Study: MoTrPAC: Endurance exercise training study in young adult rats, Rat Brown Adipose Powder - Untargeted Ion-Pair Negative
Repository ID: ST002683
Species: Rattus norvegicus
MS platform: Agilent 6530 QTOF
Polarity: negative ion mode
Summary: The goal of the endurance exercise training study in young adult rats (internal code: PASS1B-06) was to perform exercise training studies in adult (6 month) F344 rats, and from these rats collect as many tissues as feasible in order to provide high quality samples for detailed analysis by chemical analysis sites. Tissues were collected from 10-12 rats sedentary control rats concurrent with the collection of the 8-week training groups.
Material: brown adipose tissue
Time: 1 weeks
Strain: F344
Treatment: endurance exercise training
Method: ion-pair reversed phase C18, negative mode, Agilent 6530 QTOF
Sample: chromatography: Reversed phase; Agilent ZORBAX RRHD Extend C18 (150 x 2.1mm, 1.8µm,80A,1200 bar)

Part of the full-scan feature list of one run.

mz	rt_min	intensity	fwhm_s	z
691.053	9.41	5.8e3	7	1
706.001	9.41	3.2e3	7	-
704.043	9.41	2.6e3	6	1
855.064	9.41	2.2e3	8	1
1094.091	9.41	2.1e3	7	-
707.016	9.43	4.2e3	7	1
798.011	9.43	4.0e3	6	1
710.059	9.43	3.4e3	7	-
946.052	9.43	2.6e3	8	1
644.032	9.43	2.1e3	7	-
633.124	9.45	2.7e3	19	-
524.113	9.46	3.6e3	6	1
614.131	9.46	2.3e3	6	1
174.041	9.48	9.6e3	6	-
259.019	9.48	5.0e3	7	-
782.145	9.48	2.0e3	8	1
663.085	9.50	3.3e3	7	-
112.986	9.50	2.1e3	7	-
354.044	9.51	7.6e3	7	1
698.122	9.51	3.8e3	6	-
217.003	9.51	3.5e3	21	-
376.025	9.51	2.8e3	4	-
346.056	9.53	5.6e3	31	-
272.088	9.53	4.9e3	6	-
128.018	9.53	2.6e3	5	-
610.056	9.53	2.3e3	5	-
695.034	9.53	2.0e3	6	-
673.052	9.55	4.4e3	7	1
821.093	9.55	3.1e3	5	1
514.324	9.55	3.0e3	5	-
799.110	9.55	2.9e3	6	-
467.091	9.56	4.3e3	7	1
219.978	9.56	2.4e3	16	-
225.926	9.60	2.1e3	13	-
404.150	9.63	5.8e3	6	1
130.944	9.63	2.6e3	12	-
749.189	9.63	2.3e3	6	-
750.002	9.65	6.0e3	7	1
682.128	9.65	4.6e3	11	1
813.064	9.65	4.0e3	8	1
834.979	9.65	2.9e3	7	1
662.050	9.65	2.4e3	6	-
566.123	9.65	2.3e3	6	-
876.256	9.65	2.0e3	6	1
919.957	9.65	2.0e3	7	-
1002.114	9.65	2.0e3	7	-
980.133	9.65	1.9e3	6	1
1183.081	9.66	4.8e3	5	1
659.008	9.66	4.0e3	6	1
207.015	9.66	2.4e3	8	-
1155.085	9.66	2.2e3	4	1
1177.068	9.66	2.1e3	5	1
382.101	9.66	2.1e3	4	-
590.091	9.68	9.6e3	8	1
788.068	9.68	5.5e3	6	1
687.050	9.68	3.3e3	5	1
810.050	9.68	3.0e3	6	1
135.030	9.68	2.1e3	5	-
1001.090	9.70	2.9e3	4	-
442.018	9.71	9.7e3	7	1
678.097	9.71	2.6e3	6	1
402.996	9.73	9.5e3	5	-
141.017	9.73	2.3e3	20	-
206.969	9.75	2.0e3	6	-
59.015	9.76	6.6e3	14	-
184.987	9.76	4.5e3	6	-
928.060	9.76	4.4e3	4	1
137.038	9.76	4.2e3	4	-
369.277	9.76	3.6e3	9	1
975.084	9.76	2.8e3	4	-
950.041	9.76	2.5e3	3	-
370.979	9.76	2.3e3	4	-
764.051	9.78	9.4e3	4	-
827.045	9.78	9.1e3	4	1
953.103	9.78	5.6e3	4	1
381.986	9.78	2.5e3	4	-
849.028	9.78	2.5e3	4	-
1051.071	9.80	3.1e3	5	1
282.953	9.80	2.1e3	4	-
670.050	9.81	6.4e3	5	-
1057.952	9.81	5.3e3	4	-
455.058	9.81	5.0e3	5	1
216.911	9.81	4.1e3	5	-
692.031	9.81	3.6e3	5	-
1079.934	9.81	2.8e3	4	-
336.861	9.81	2.8e3	4	-
806.051	9.85	6.6e3	5	1
973.120	9.85	4.0e3	5	-
760.072	9.85	2.4e3	5	-
771.077	9.86	4.9e3	5	-
662.102	9.86	4.8e3	6	1
696.145	9.86	4.5e3	13	1
1124.062	9.86	3.6e3	4	-
765.059	9.86	3.3e3	10	-
540.054	9.86	2.7e3	6	-
897.133	9.86	2.5e3	5	-
768.105	9.86	2.3e3	5	-
725.099	9.86	2.3e3	6	-
436.957	9.86	2.0e3	7	-
1189.019	9.88	4.3e3	5	-
1135.109	9.90	7.0e3	5	-
545.975	9.90	6.8e3	7	-
1026.095	9.90	5.0e3	6	1
360.972	9.90	3.0e3	8	-
567.954	9.90	2.6e3	4	-
1144.054	9.91	4.8e3	4	1
526.965	9.91	3.6e3	9	-
1169.095	9.91	3.2e3	8	1
1166.035	9.91	3.1e3	5	1
1089.127	9.91	3.1e3	6	-
772.041	9.91	2.8e3	4	-
809.982	9.91	2.7e3	7	-
345.008	9.91	2.2e3	5	-
594.063	9.91	2.1e3	8	-
637.058	9.93	6.4e3	9	1
530.007	9.93	5.3e3	9	1
525.951	9.93	4.7e3	5	-
905.963	9.93	4.4e3	5	1
441.041	9.93	4.4e3	6	-
1086.069	9.93	3.9e3	7	1
868.071	9.93	3.4e3	5	-
739.006	9.93	3.2e3	5	-
1064.086	9.93	3.2e3	6	1
657.057	9.93	2.4e3	9	-
908.972	9.93	2.2e3	7	-
969.098	9.93	2.0e3	5	1
891.001	9.95	5.9e3	6	1
1021.092	9.95	4.4e3	6	1
1086.265	9.95	3.1e3	6	1
612.013	9.95	2.4e3	9	1
773.085	9.95	2.2e3	11	-
918.999	9.96	6.0e3	7	1
553.902	9.96	4.0e3	7	1
980.932	9.96	3.6e3	6	1
978.932	9.96	3.0e3	6	-
977.934	9.96	2.8e3	6	-
912.982	9.96	2.6e3	7	1
974.941	9.96	2.5e3	5	1
550.903	9.96	2.3e3	8	-
780.035	9.98	6.0e3	5	1
659.040	9.98	3.2e3	12	-
1003.974	9.98	2.4e3	5	1
551.902	9.98	2.0e3	7	-
353.004	10.00	4.4e3	5	-
673.969	10.00	3.6e3	7	1
609.129	10.00	2.9e3	12	1
695.951	10.00	2.2e3	8	-
640.031	10.01	7.4e3	6	1
275.998	10.01	4.0e3	5	-
662.013	10.01	4.0e3	6	1
405.029	10.01	3.7e3	4	-
435.958	10.01	2.1e3	5	-
805.144	10.03	3.6e3	6	1
297.979	10.03	2.6e3	6	-
612.147	10.05	2.4e3	12	-
1089.184	10.06	4.9e3	6	1
706.121	10.06	3.2e3	6	1
1111.167	10.06	3.1e3	7	1
246.018	10.08	3.7e3	8	-
493.107	10.10	3.9e3	5	1
916.212	10.11	6.2e3	6	1
617.242	10.11	4.6e3	5	1
938.193	10.11	2.3e3	6	1
617.959	10.13	2.8e3	29	1
803.838	10.13	2.3e3	12	-
871.229	10.15	4.4e3	6	1
326.193	10.15	4.1e3	27	-
964.231	10.18	2.8e3	6	-
399.100	10.18	2.5e3	5	-
141.017	10.18	2.3e3	28	-
942.247	10.20	7.2e3	6	1
455.097	10.20	7.1e3	6	1
338.990	10.21	4.8e3	7	-
124.984	10.25	5.9e3	19	-
225.927	10.28	3.5e3	32	-
656.833	10.30	2.4e3	15	-
422.089	10.30	2.4e3	6	-
219.978	10.30	2.3e3	15	-
702.937	10.30	2.0e3	21	-
280.159	10.31	2.9e3	52	-
231.944	10.33	2.6e3	14	-
443.252	10.35	2.6e3	7	-
345.134	10.38	6.5e3	6	-
143.992	10.38	2.0e3	25	-
853.164	10.38	2.0e3	6	-
388.060	10.41	6.7e3	6	-
360.104	10.41	2.7e3	5	-
495.021	10.41	2.6e3	8	-
410.043	10.43	4.7e3	6	1
403.008	10.43	4.2e3	5	-
629.155	10.43	3.7e3	4	1
601.981	10.43	2.5e3	6	-
651.138	10.43	2.1e3	3	-
638.867	10.45	2.6e3	21	-
832.059	10.45	2.1e3	6	1
464.098	10.46	4.4e3	5	-
481.977	10.51	3.9e3	23	-
486.877	10.51	3.9e3	9	-
401.899	10.53	3.6e3	11	-
231.943	10.53	3.3e3	9	-
503.959	10.53	2.1e3	16	-
462.066	10.53	2.1e3	6	-
600.067	10.55	6.5e3	5	-
798.234	10.55	6.4e3	5	1
874.111	10.55	3.4e3	5	1
795.261	10.55	3.4e3	4	-
594.049	10.55	2.7e3	5	-
506.093	10.55	2.6e3	5	-
509.073	10.55	2.4e3	5	-
443.064	10.55	2.4e3	5	-
530.036	10.55	2.0e3	4	-
509.141	10.56	3.8e3	8	1
883.212	10.56	3.7e3	5	1
512.115	10.56	3.6e3	7	1
896.093	10.56	3.5e3	5	1
685.044	10.56	3.2e3	5	1
130.944	10.56	2.9e3	31	-
770.021	10.56	2.7e3	5	-
161.914	10.56	2.3e3	34	-
1003.053	10.56	2.1e3	7	-
634.930	10.58	6.2e3	12	1
719.907	10.58	5.3e3	11	1
316.921	10.58	3.6e3	27	-
571.854	10.58	3.1e3	11	-
611.904	10.58	2.3e3	13	-
889.862	10.58	2.2e3	12	-
443.124	10.60	6.4e3	6	1
804.885	10.60	3.4e3	11	1
589.920	10.60	3.1e3	17	-
411.147	10.60	3.1e3	5	-
543.965	10.60	3.0e3	14	-
549.952	10.60	2.3e3	15	-
697.924	10.60	2.2e3	13	-
850.108	10.60	2.1e3	10	-
610.112	10.60	2.0e3	7	-
347.149	10.63	5.5e3	5	1
628.932	10.63	2.3e3	16	-
1108.003	10.65	9.2e3	6	1
1129.985	10.65	7.5e3	6	1
792.945	10.65	7.4e3	6	-
1151.967	10.65	5.4e3	6	1
782.134	10.65	5.4e3	7	1
877.922	10.65	4.6e3	7	-
1173.949	10.65	3.3e3	4	-
679.969	10.65	3.2e3	4	-
1084.978	10.65	2.9e3	4	-
962.902	10.65	2.9e3	6	-
1195.932	10.65	2.6e3	6	-
1128.942	10.65	2.2e3	5	-
1106.959	10.65	2.1e3	6	-
1086.021	10.66	5.9e3	7	1
1159.061	10.66	5.8e3	6	1
701.951	10.66	3.5e3	4	-
793.101	10.66	3.5e3	5	-
589.923	10.66	2.4e3	18	-
1034.966	10.66	2.3e3	16	1
832.099	10.68	8.0e3	7	1
708.123	10.68	5.1e3	5	-
771.118	10.68	4.4e3	5	1
528.973	10.68	2.6e3	18	-
854.082	10.68	2.5e3	9	1
981.021	10.70	2.9e3	11	-
1061.067	10.71	3.2e3	6	1
828.114	10.71	2.5e3	6	1
1035.174	10.73	6.8e3	6	1
976.087	10.73	6.4e3	6	1
1057.154	10.75	3.0e3	6	1
885.091	10.75	2.7e3	6	1
558.900	10.75	2.1e3	13	-
521.983	10.76	8.5e3	29	-
504.944	10.76	5.1e3	16	-
507.993	10.76	2.7e3	14	-
146.971	10.81	8.4e3	5	-
418.125	10.81	7.7e3	4	-
638.052	10.81	6.1e3	4	1
589.941	10.81	3.6e3	5	-
225.935	10.81	2.0e3	4	-
522.001	10.83	6.7e3	5	1
426.036	10.83	5.3e3	5	1
782.160	10.83	3.1e3	5	-
1033.955	10.83	2.6e3	5	-
162.988	10.83	2.3e3	3	-
326.204	10.83	2.2e3	5	-
558.919	10.85	4.7e3	5	-
1011.972	10.85	4.3e3	5	-
417.134	10.85	2.3e3	4	-
739.227	10.85	2.1e3	5	-
719.931	10.86	3.7e3	8	-
697.948	10.86	2.4e3	5	-
1072.912	10.91	7.4e3	13	1
621.925	10.93	5.5e3	9	-
989.957	10.93	4.6e3	10	-
1043.452	10.93	2.6e3	9	2
605.914	10.93	2.3e3	17	-
521.007	10.95	7.7e3	10	-
1042.949	10.95	4.4e3	10	1
1031.959	10.95	2.8e3	5	-
1037.971	10.95	2.0e3	14	-
885.113	10.96	8.4e3	7	1
771.949	10.96	7.0e3	6	1
789.452	10.96	3.0e3	8	-
1028.985	10.96	2.4e3	11	1
1028.002	10.98	5.0e3	8	-
652.047	10.98	4.8e3	6	1
1023.977	10.98	3.6e3	10	1
524.963	10.98	3.5e3	7	-
1035.468	10.98	2.9e3	14	1
563.905	10.98	2.8e3	12	-
561.908	10.99	5.4e3	14	-
778.459	10.99	2.4e3	8	-
623.921	10.99	2.2e3	16	-
1036.970	11.01	8.5e3	15	-
739.203	11.01	4.7e3	19	-
748.115	11.04	5.5e3	7	1
1063.902	11.04	5.2e3	11	-
835.041	11.04	5.0e3	6	1
933.018	11.06	2.7e3	17	-
591.932	11.06	2.6e3	9	-
556.904	11.06	2.3e3	10	-
1045.958	11.06	2.2e3	12	1
618.922	11.08	5.6e3	10	-
532.445	11.08	4.0e3	12	2
576.911	11.08	3.6e3	12	1
640.903	11.08	2.9e3	12	-
1061.424	11.08	2.6e3	9	2
1050.430	11.08	2.2e3	8	-
1078.929	11.13	8.4e3	11	1
1109.858	11.13	4.5e3	8	1
549.952	11.13	3.7e3	15	1
643.879	11.14	5.3e3	11	1
462.192	11.14	2.4e3	13	1
824.179	11.14	2.2e3	13	-
1100.911	11.16	5.1e3	8	1
426.023	11.16	4.5e3	24	1
1122.893	11.16	3.4e3	10	1
749.925	11.18	8.1e3	12	1
697.924	11.18	3.3e3	10	1
634.930	11.19	6.9e3	10	-
749.249	11.19	3.7e3	6	1
359.126	11.19	2.2e3	4	-
115.921	11.21	7.4e3	9	-
590.962	11.21	6.6e3	6	1
63.993	11.21	6.2e3	10	-
719.907	11.21	6.1e3	9	-
194.989	11.21	5.9e3	10	-
100.934	11.21	5.9e3	12	-
161.914	11.21	4.2e3	11	-
241.011	11.21	3.7e3	7	-
379.297	11.21	2.5e3	6	1
99.926	11.21	2.4e3	15	-
459.194	11.21	2.2e3	9	-
974.841	11.21	2.1e3	7	-
162.983	11.21	1.9e3	13	-
800.146	11.23	6.5e3	6	1
792.175	11.23	5.0e3	6	-
823.108	11.23	4.9e3	7	1
395.149	11.23	4.7e3	11	1
804.885	11.23	4.1e3	8	-
116.928	11.23	3.8e3	11	-
889.862	11.23	3.6e3	8	-
146.966	11.24	6.1e3	9	-
908.085	11.24	2.5e3	6	1
1042.221	11.24	2.0e3	6	1
571.854	11.24	2.0e3	6	-
133.924	11.24	1.9e3	5	-
1146.068	11.26	6.0e3	10	1
126.988	11.26	3.8e3	9	-
112.986	11.26	2.7e3	8	-
128.950	11.26	2.2e3	7	-
62.988	11.28	4.3e3	8	-
1097.632	11.29	7.2e3	5	2
226.995	11.29	4.6e3	6	-
1093.657	11.31	8.9e3	7	1
561.541	11.31	4.3e3	8	2
207.012	11.31	3.7e3	6	-
1108.623	11.31	3.2e3	6	2
546.076	11.33	6.6e3	6	2
1104.146	11.33	6.1e3	6	1
1104.650	11.33	3.6e3	6	2
1115.642	11.33	2.6e3	5	1
1159.101	11.34	6.4e3	10	1
618.203	11.34	2.9e3	6	-
940.620	11.36	5.9e3	4	2
1014.150	11.36	3.9e3	6	1
951.611	11.38	2.5e3	4	2
957.270	11.38	2.1e3	6	1
814.088	11.38	2.1e3	6	1
1182.633	11.38	2.0e3	3	2
852.140	11.39	3.6e3	6	1
999.315	11.39	2.9e3	7	1
382.550	11.39	2.1e3	5	2
1193.622	11.39	2.0e3	4	2
1064.998	11.41	5.2e3	7	1
1149.976	11.41	4.0e3	7	1
634.929	11.44	4.5e3	17	-
415.211	11.44	2.9e3	6	-
1103.144	11.44	2.6e3	7	-
804.884	11.46	3.5e3	22	-
889.861	11.46	2.4e3	24	-
143.108	11.46	2.1e3	5	-
